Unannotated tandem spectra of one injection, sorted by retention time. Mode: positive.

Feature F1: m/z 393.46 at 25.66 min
125.93: 11
268.36: 3
290.29: 100
291.39: 1
335.34: 95
336.40: 1
349.31: 2
361.31: 2
375.43: 1
393.28: 7

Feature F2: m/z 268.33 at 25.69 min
78.90: 7
81.00: 44
82.89: 14
85.04: 10
92.91: 4
94.98: 100
95.89: 1
96.98: 21
98.96: 3
108.91: 75
110.92: 26
112.84: 2
123.07: 63
126.80: 1
137.02: 35
138.07: 2
140.94: 2
151.01: 3
152.21: 2
162.33: 2
163.24: 2
170.25: 1
193.10: 13
196.95: 1
200.23: 3
211.13: 74
212.33: 1
223.18: 2
235.44: 2
236.23: 2
240.34: 7
241.22: 1
250.19: 4
251.99: 1
254.64: 2
268.30: 74

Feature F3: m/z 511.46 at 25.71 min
177.35: 2
298.43: 2
343.75: 2
349.60: 2
355.22: 4
360.99: 4
365.28: 2
393.49: 3
394.24: 6
395.26: 100
396.35: 23
397.42: 2
410.42: 3
422.39: 2
423.47: 3
433.60: 7
440.28: 2
443.10: 9
447.13: 3
449.88: 3
451.33: 12
453.48: 6
465.36: 2
467.32: 5
478.41: 4
479.46: 16
480.47: 2
481.51: 7
482.23: 4
492.53: 9
493.39: 37
494.57: 9
499.11: 4
501.65: 3
502.41: 5
511.50: 31

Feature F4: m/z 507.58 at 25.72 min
266.38: 11
277.20: 7
298.31: 7
310.57: 7
319.30: 8
321.12: 8
331.24: 7
351.43: 8
361.25: 10
362.22: 10
363.75: 11
371.01: 16
377.60: 15
391.34: 100
392.42: 23
419.33: 21
435.50: 8
439.15: 61
447.37: 50
449.23: 18
456.05: 7
461.35: 17
463.26: 9
464.41: 14
465.31: 7
471.45: 12
475.45: 92
476.27: 14
477.24: 13
478.33: 7
479.41: 7
488.35: 9
489.42: 87
498.25: 33
498.92: 8
507.47: 98

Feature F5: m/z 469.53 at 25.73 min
170.94: 6
225.16: 3
227.07: 3
283.16: 3
295.44: 3
309.15: 3
311.21: 3
325.29: 7
329.24: 100
330.38: 5
333.50: 6
335.45: 7
337.34: 6
339.24: 4
341.20: 5
343.25: 3
349.20: 5
363.55: 3
365.11: 3
379.40: 4
381.31: 5
383.23: 3
395.16: 3
401.23: 16
404.34: 3
409.53: 6
410.50: 3
411.15: 3
415.59: 6
433.16: 11
437.34: 23
439.29: 4
450.31: 3
451.37: 55
452.27: 3
460.13: 4

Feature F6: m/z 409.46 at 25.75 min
141.98: 7
169.13: 2
209.16: 3
241.33: 3
247.18: 2
251.20: 5
277.33: 5
281.16: 4
289.26: 2
294.67: 4
305.75: 2
306.35: 7
307.18: 6
314.52: 3
317.37: 2
319.34: 10
321.35: 4
334.70: 4
335.33: 5
340.54: 7
341.25: 18
347.29: 5
349.10: 8
351.35: 57
352.39: 4
363.32: 6
365.45: 7
366.31: 5
376.65: 8
377.36: 100
378.44: 19
380.53: 2
382.47: 2
391.34: 30
392.37: 7
409.37: 42

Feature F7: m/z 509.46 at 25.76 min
237.17: 9
284.49: 10
298.27: 7
300.92: 5
323.20: 4
331.46: 6
351.39: 5
359.48: 5
373.28: 5
391.39: 7
393.30: 90
394.45: 15
419.47: 7
421.35: 12
424.54: 5
439.23: 38
440.45: 17
441.29: 8
449.40: 23
450.44: 7
451.32: 7
458.58: 5
465.48: 6
473.47: 8
474.86: 11
476.57: 5
477.42: 20
478.53: 15
479.42: 44
480.38: 14
490.55: 4
491.37: 25
493.18: 12
494.43: 100
495.42: 21
509.40: 41

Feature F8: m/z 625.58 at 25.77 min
216.06: 3
243.18: 3
271.27: 5
287.01: 3
365.27: 3
375.31: 6
390.70: 4
391.45: 5
409.22: 2
420.59: 5
433.30: 3
445.35: 21
446.41: 2
450.51: 4
455.73: 4
463.45: 21
489.12: 8
493.53: 6
499.06: 2
509.43: 3
513.67: 4
527.43: 31
528.49: 12
529.78: 3
551.50: 3
553.36: 4
554.41: 6
565.38: 6
567.49: 3
579.38: 3
589.29: 2
593.48: 22
595.17: 4
607.23: 11
608.50: 7
625.52: 100

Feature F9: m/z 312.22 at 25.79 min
127.11: 4
155.10: 4
171.18: 4
174.82: 4
176.00: 5
180.82: 4
182.97: 22
190.14: 3
197.03: 4
206.96: 8
210.81: 3
212.83: 3
227.23: 4
228.17: 3
243.88: 5
244.87: 3
250.17: 3
251.19: 5
252.45: 9
253.26: 3
255.15: 3
256.21: 3
266.06: 5
270.37: 9
275.03: 5
276.27: 4
279.15: 100
280.35: 33
281.39: 4
282.86: 7
283.58: 3
293.31: 23
294.27: 22
295.29: 3
300.83: 5
312.37: 20

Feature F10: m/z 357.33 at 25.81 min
186.96: 1
195.34: 1
196.91: 2
210.87: 2
213.05: 5
220.84: 2
225.25: 5
227.40: 2
231.13: 3
240.17: 3
245.10: 1
253.11: 1
255.10: 4
256.45: 9
264.12: 3
266.99: 9
268.34: 12
269.00: 43
270.15: 2
270.95: 2
286.76: 17
289.02: 10
296.40: 5
297.29: 5
298.84: 3
311.26: 3
313.20: 2
319.30: 3
321.36: 6
325.26: 27
326.99: 3
338.02: 3
339.35: 6
341.37: 4
349.18: 4
357.39: 100

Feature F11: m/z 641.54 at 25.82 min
255.34: 9
256.24: 2
283.28: 100
284.36: 14
311.30: 16
312.30: 2
335.43: 5
358.34: 1
437.25: 1
491.53: 2
505.01: 1
509.45: 9
510.56: 3
551.53: 6
552.55: 2
569.44: 4
570.51: 1
573.17: 4
609.56: 3
623.49: 4
624.67: 1
641.54: 17

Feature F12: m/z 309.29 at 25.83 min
110.94: 31
121.03: 1
123.01: 3
133.15: 6
135.01: 1
162.85: 1
168.67: 2
181.09: 5
182.95: 2
193.18: 1
197.01: 3
198.15: 2
207.05: 3
219.24: 2
221.14: 100
225.30: 2
237.01: 6
240.89: 11
245.27: 5
247.51: 5
249.05: 5
250.29: 4
251.15: 13
253.19: 8
259.16: 2
262.67: 1
264.46: 3
265.24: 9
267.15: 35
273.37: 3
276.46: 9
277.36: 30
279.65: 1
290.65: 7
291.32: 38
292.46: 2

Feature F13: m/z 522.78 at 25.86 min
268.36: 3
270.28: 56
271.40: 10
296.41: 3
298.42: 77
299.47: 16
321.72: 2
347.21: 1
385.31: 2
387.16: 2
396.22: 1
415.81: 1
447.40: 1
448.27: 1
453.96: 1
455.17: 3
461.48: 1
462.40: 1
463.41: 2
465.43: 3
476.55: 1
486.68: 1
490.42: 2
491.52: 6
498.93: 1
504.55: 2
505.54: 4
506.33: 2
513.21: 3
514.70: 1
522.64: 100

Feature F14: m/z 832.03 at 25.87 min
248.92: 5
251.08: 14
265.07: 5
267.09: 31
269.06: 2
281.11: 31
284.97: 4
298.88: 3
325.05: 4
327.04: 3
339.24: 1
341.04: 9
355.14: 100
358.52: 1
414.85: 2
429.15: 10
503.14: 7
577.13: 1
769.63: 2
770.57: 1
771.63: 1
772.70: 2
799.69: 1
813.57: 8
814.64: 4

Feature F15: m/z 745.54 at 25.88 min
667.50: 29
685.49: 26
686.60: 1
727.51: 100
728.52: 3
745.48: 2

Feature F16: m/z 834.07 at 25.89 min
248.99: 4
250.10: 3
250.93: 12
252.00: 4
253.04: 2
265.08: 4
266.30: 3
267.03: 30
268.05: 14
269.12: 7
281.08: 41
282.04: 22
283.14: 6
284.80: 3
298.88: 3
325.10: 3
326.08: 2
327.05: 5
328.02: 3
341.11: 9
342.14: 8
343.15: 3
355.05: 100
356.14: 73
357.18: 22
415.10: 4
416.09: 4
417.16: 2
429.10: 12
430.05: 9
431.17: 3
502.99: 6
504.12: 9
505.07: 3
578.03: 2
815.43: 2

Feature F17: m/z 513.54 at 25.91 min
395.28: 23
396.31: 100
397.36: 50
398.34: 6
409.18: 3
445.08: 3
453.34: 5
454.49: 5
481.39: 4
482.37: 6
483.38: 4
494.61: 13
495.56: 10
496.50: 4
513.40: 47

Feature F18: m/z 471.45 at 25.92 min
177.10: 2
187.14: 3
192.99: 2
201.20: 3
213.18: 2
227.19: 2
229.23: 2
245.27: 2
247.26: 7
257.30: 2
259.20: 2
271.18: 2
319.40: 2
321.37: 2
329.33: 2
330.38: 3
331.25: 2
337.31: 4
339.25: 2
345.34: 2
347.39: 2
349.43: 2
363.34: 5
365.35: 4
377.40: 3
379.47: 4
381.40: 17
383.42: 3
395.42: 3
397.37: 3
399.38: 22
403.16: 2
413.39: 4
417.36: 10
435.39: 42
453.36: 100

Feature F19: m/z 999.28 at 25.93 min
614.93: 11
620.83: 16
628.91: 15
659.27: 22
669.31: 20
685.66: 42
726.64: 13
727.60: 30
781.00: 13
785.02: 29
795.08: 15
813.90: 35
817.51: 19
842.87: 11
853.93: 16
863.03: 30
869.78: 13
892.89: 13
895.56: 10
897.31: 14
899.08: 19
910.68: 17
925.83: 11
930.84: 29
938.81: 100
939.81: 21
941.02: 22
942.09: 38
943.15: 11
952.33: 31
953.08: 20
956.77: 25
962.96: 21
967.74: 16
980.93: 68
981.89: 15

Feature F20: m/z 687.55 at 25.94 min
625.81: 11
626.64: 100
627.52: 19
654.50: 2
668.50: 18
669.49: 6

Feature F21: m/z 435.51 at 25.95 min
187.10: 5
201.22: 5
213.19: 3
215.18: 5
239.14: 11
253.17: 4
279.31: 4
281.22: 4
291.30: 5
293.29: 7
295.25: 4
307.17: 6
309.25: 5
311.27: 4
313.34: 4
319.25: 4
321.28: 5
325.30: 5
333.32: 4
339.36: 4
345.27: 3
347.30: 6
351.24: 4
361.39: 7
363.29: 11
365.41: 9
367.14: 6
375.40: 8
377.42: 8
379.29: 7
389.52: 12
391.33: 6
399.46: 10
403.41: 3
407.39: 15
417.35: 100

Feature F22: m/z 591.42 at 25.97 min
281.29: 78
282.37: 22
283.49: 3
309.38: 100
310.45: 28
337.08: 2
347.36: 2
349.48: 2
374.28: 2
421.43: 2
429.26: 2
431.09: 2
433.53: 3
438.57: 2
445.22: 3
462.22: 2
470.34: 2
477.45: 2
503.58: 10
513.55: 3
515.46: 2
521.61: 3
523.41: 5
527.32: 2
531.71: 2
533.39: 4
545.35: 8
547.49: 2
558.44: 2
559.59: 6
560.37: 2
563.53: 2
573.50: 20
574.70: 3
582.70: 3
591.58: 5

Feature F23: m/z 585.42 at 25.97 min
199.12: 2
225.19: 2
239.28: 4
247.24: 11
257.33: 2
267.20: 3
283.23: 2
307.44: 2
311.46: 3
319.40: 3
339.31: 2
363.30: 3
377.31: 4
379.45: 3
381.51: 3
383.50: 3
389.20: 2
399.37: 3
407.43: 4
417.37: 12
423.58: 2
425.46: 6
435.36: 80
451.54: 10
453.46: 100
477.46: 3
495.34: 2
513.43: 7
531.52: 2
549.29: 5
553.49: 6
557.51: 2
558.99: 2
567.32: 18
576.34: 2
585.58: 3

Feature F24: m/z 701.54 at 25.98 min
347.06: 2
451.28: 3
497.32: 2
539.38: 100
540.49: 29
641.57: 2
642.56: 1
643.76: 1
668.50: 3
669.47: 16
670.63: 1
683.49: 4
701.57: 10

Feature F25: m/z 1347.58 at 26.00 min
457.57: 4
498.31: 6
625.49: 8
626.53: 5
643.77: 18
683.48: 99
684.53: 100
685.65: 51
686.46: 46
701.33: 32
728.31: 6
812.50: 10
838.59: 4
915.72: 3
990.58: 4
1036.34: 27
1075.27: 8
1076.94: 9
1113.75: 3
1140.82: 3
1142.72: 3
1172.85: 8
1195.22: 5
1209.79: 5
1210.86: 11
1236.70: 25
1268.97: 22
1276.40: 4
1278.47: 3
1282.41: 3
1286.97: 33
1287.80: 81
1302.45: 4
1328.91: 63
1329.83: 79
1330.70: 5

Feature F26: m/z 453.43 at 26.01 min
237.25: 2
239.25: 3
241.29: 2
257.19: 6
267.28: 2
269.21: 2
285.31: 2
291.28: 2
293.28: 2
309.39: 2
311.32: 2
313.34: 2
321.20: 2
323.36: 2
325.25: 2
327.27: 2
337.35: 3
339.41: 5
347.38: 2
351.27: 3
363.31: 5
365.29: 8
377.42: 3
379.34: 6
381.35: 11
383.43: 8
385.26: 2
389.39: 5
391.23: 4
393.32: 3
399.40: 4
407.36: 10
409.42: 2
417.43: 20
425.39: 6
435.34: 100

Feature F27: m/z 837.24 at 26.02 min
249.09: 7
251.06: 12
252.01: 9
252.99: 14
267.06: 17
268.05: 13
269.05: 21
270.10: 7
271.22: 5
281.10: 22
282.06: 18
283.08: 33
284.04: 11
285.00: 13
327.10: 6
343.12: 9
344.13: 5
355.09: 45
356.08: 59
357.08: 100
358.03: 43
359.11: 37
360.27: 7
417.20: 6
430.11: 5
431.15: 14
432.21: 7
506.15: 6
507.15: 8
685.61: 7
768.48: 7
776.49: 21
777.56: 9
818.65: 7
819.66: 5
837.60: 25

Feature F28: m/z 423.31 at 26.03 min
150.95: 5
167.05: 12
193.06: 13
255.14: 6
263.15: 7
265.30: 18
277.19: 5
284.33: 10
286.84: 11
291.20: 7
293.39: 9
307.51: 8
309.42: 9
317.59: 11
320.41: 11
321.35: 21
333.11: 9
335.37: 12
336.68: 5
349.35: 11
354.96: 61
361.53: 12
362.41: 9
363.40: 17
365.23: 43
376.26: 17
380.28: 8
382.29: 6
387.39: 10
388.49: 6
390.53: 27
391.37: 100
400.79: 13
404.35: 25
405.41: 33
423.33: 14

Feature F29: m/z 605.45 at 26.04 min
181.01: 5
248.78: 5
265.56: 10
295.35: 36
296.48: 6
309.20: 5
310.49: 7
319.28: 11
323.43: 28
324.35: 24
348.43: 7
351.30: 5
402.56: 7
412.31: 8
431.45: 7
433.43: 5
453.49: 13
454.42: 8
469.19: 5
474.72: 7
488.93: 5
489.56: 12
501.62: 9
506.12: 6
517.54: 16
537.17: 18
541.45: 6
545.49: 22
547.25: 15
550.88: 5
559.60: 7
572.58: 14
573.53: 23
586.43: 17
587.38: 27
605.58: 100

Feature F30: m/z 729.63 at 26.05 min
392.44: 1
493.52: 1
667.63: 12
668.54: 64
669.48: 100
670.58: 11
671.81: 2
685.54: 9
686.51: 4
697.62: 1
698.98: 10
699.71: 5
710.43: 39
711.48: 87
712.53: 6
720.21: 11
729.53: 3

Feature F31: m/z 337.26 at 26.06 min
119.07: 1
166.96: 1
181.20: 3
196.22: 1
200.90: 100
206.91: 2
221.11: 1
223.16: 1
224.11: 1
235.14: 1
245.21: 3
249.24: 16
259.67: 4
262.12: 2
263.15: 3
265.33: 5
270.55: 5
273.31: 2
275.29: 5
277.12: 16
279.19: 25
291.01: 7
293.02: 11
294.59: 2
302.31: 1
304.32: 9
305.28: 69
306.30: 2
309.30: 3
318.53: 8
319.18: 24
320.29: 7
321.12: 20
322.05: 12
323.23: 4
337.45: 4

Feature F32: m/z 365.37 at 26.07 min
126.02: 12
151.07: 3
168.99: 4
185.08: 44
191.13: 2
203.03: 94
205.03: 2
208.19: 4
210.36: 2
221.06: 3
223.03: 7
237.39: 8
241.05: 2
243.13: 15
248.97: 3
251.09: 7
262.26: 80
263.40: 9
277.06: 7
281.52: 2
290.26: 7
291.48: 4
293.21: 3
303.29: 10
305.24: 26
306.20: 4
307.37: 100
309.04: 2
319.18: 17
321.24: 7
329.03: 4
333.10: 31
334.07: 5
338.17: 17
347.27: 48
365.31: 6

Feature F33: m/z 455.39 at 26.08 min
212.95: 5
256.37: 3
257.21: 4
270.44: 3
292.24: 4
294.23: 3
303.34: 3
313.33: 4
315.19: 4
329.17: 11
338.35: 3
339.26: 3
340.30: 7
346.45: 4
352.32: 3
364.40: 3
365.24: 4
366.25: 3
367.36: 6
380.26: 5
381.20: 3
382.33: 10
384.34: 6
387.14: 5
390.50: 3
392.24: 3
400.21: 4
408.46: 13
418.38: 24
419.39: 5
423.34: 16
426.48: 9
427.43: 3
436.38: 100
437.46: 31
455.23: 3

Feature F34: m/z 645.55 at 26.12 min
201.28: 2
221.19: 2
239.21: 2
254.95: 2
257.37: 3
285.20: 3
289.30: 2
305.24: 2
309.15: 2
319.36: 2
361.28: 5
379.34: 5
381.41: 4
390.33: 2
399.30: 10
417.40: 27
427.30: 2
435.44: 100
441.20: 3
453.49: 23
459.61: 2
477.33: 5
495.46: 11
511.63: 2
513.28: 6
516.62: 2
531.42: 7
557.81: 2
567.33: 29
585.45: 89
586.62: 3
609.42: 3
619.77: 2
626.88: 9
627.64: 13
645.73: 4

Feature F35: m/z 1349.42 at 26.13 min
625.49: 11
626.44: 16
685.55: 100
686.41: 97
1191.05: 3
1289.00: 1
1325.42: 1
1330.82: 6
1331.96: 5

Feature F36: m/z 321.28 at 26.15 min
136.04: 5
147.08: 9
150.81: 4
160.71: 5
167.03: 9
177.09: 6
183.08: 6
203.08: 5
212.36: 5
214.48: 4
215.29: 6
219.11: 7
221.19: 4
223.01: 7
232.93: 9
235.08: 4
241.24: 10
247.11: 6
251.99: 5
257.22: 4
261.02: 11
262.89: 31
263.62: 5
265.24: 5
275.13: 8
277.29: 13
279.22: 4
285.25: 6
286.02: 6
288.70: 11
289.40: 30
292.17: 9
302.23: 6
303.29: 100
304.23: 8
318.10: 6

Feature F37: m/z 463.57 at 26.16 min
209.72: 9
281.40: 7
305.36: 7
307.41: 13
320.26: 17
326.96: 14
327.74: 11
331.31: 12
337.24: 26
351.26: 10
361.18: 15
363.32: 9
375.44: 23
388.22: 7
389.60: 14
391.41: 11
395.19: 87
396.18: 11
400.28: 40
401.35: 37
403.50: 30
405.33: 66
406.38: 11
415.45: 11
417.25: 10
419.33: 8
420.33: 15
427.28: 18
428.73: 9
431.39: 100
432.36: 10
445.39: 38
446.42: 9
447.83: 7
448.48: 10
463.44: 38

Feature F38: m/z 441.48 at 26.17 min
170.98: 7
175.06: 6
177.07: 6
201.19: 7
227.16: 6
243.09: 5
268.84: 10
278.94: 7
282.77: 8
285.20: 8
295.24: 6
297.53: 4
301.13: 18
308.37: 4
309.34: 5
315.29: 36
321.47: 4
329.28: 4
330.24: 6
331.56: 6
337.37: 4
343.57: 5
353.38: 13
373.43: 26
378.44: 16
381.18: 19
387.25: 6
391.27: 6
395.06: 5
405.32: 6
409.40: 100
411.35: 10
413.44: 4
423.28: 26
424.33: 4
441.21: 6

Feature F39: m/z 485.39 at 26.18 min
189.05: 12
271.18: 11
281.13: 10
287.37: 9
315.04: 12
327.29: 10
329.33: 45
331.19: 9
343.32: 10
345.10: 18
353.45: 19
371.34: 10
373.16: 13
381.55: 13
397.53: 16
408.67: 14
409.60: 11
410.50: 14
417.21: 48
419.33: 9
422.34: 82
423.35: 26
425.29: 26
427.36: 27
428.51: 7
436.49: 15
439.30: 8
451.37: 27
452.15: 36
453.36: 100
462.50: 30
463.92: 11
467.54: 45
469.24: 9
477.05: 8
485.61: 11

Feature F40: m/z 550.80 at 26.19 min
232.28: 3
243.18: 2
270.52: 1
287.22: 2
296.59: 7
298.34: 100
299.40: 18
317.24: 1
324.06: 2
331.40: 2
359.48: 1
392.01: 1
399.42: 1
419.25: 4
425.45: 5
434.63: 2
435.33: 1
463.27: 2
465.38: 3
475.98: 1
477.94: 2
483.09: 1
488.46: 1
491.58: 6
492.59: 2
493.57: 7
495.35: 1
504.53: 3
508.54: 5
518.60: 3
519.50: 5
532.74: 3
533.55: 4
536.18: 2
541.37: 4
550.75: 80

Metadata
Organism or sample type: Actaea racemosa
Mass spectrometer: LTQ XL
Material: commercial supplement
Data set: Analysis of botanicals and botanical supplements by LC-MS/MS-based molecular networking: approaches for annotating plant metabolites and authentication
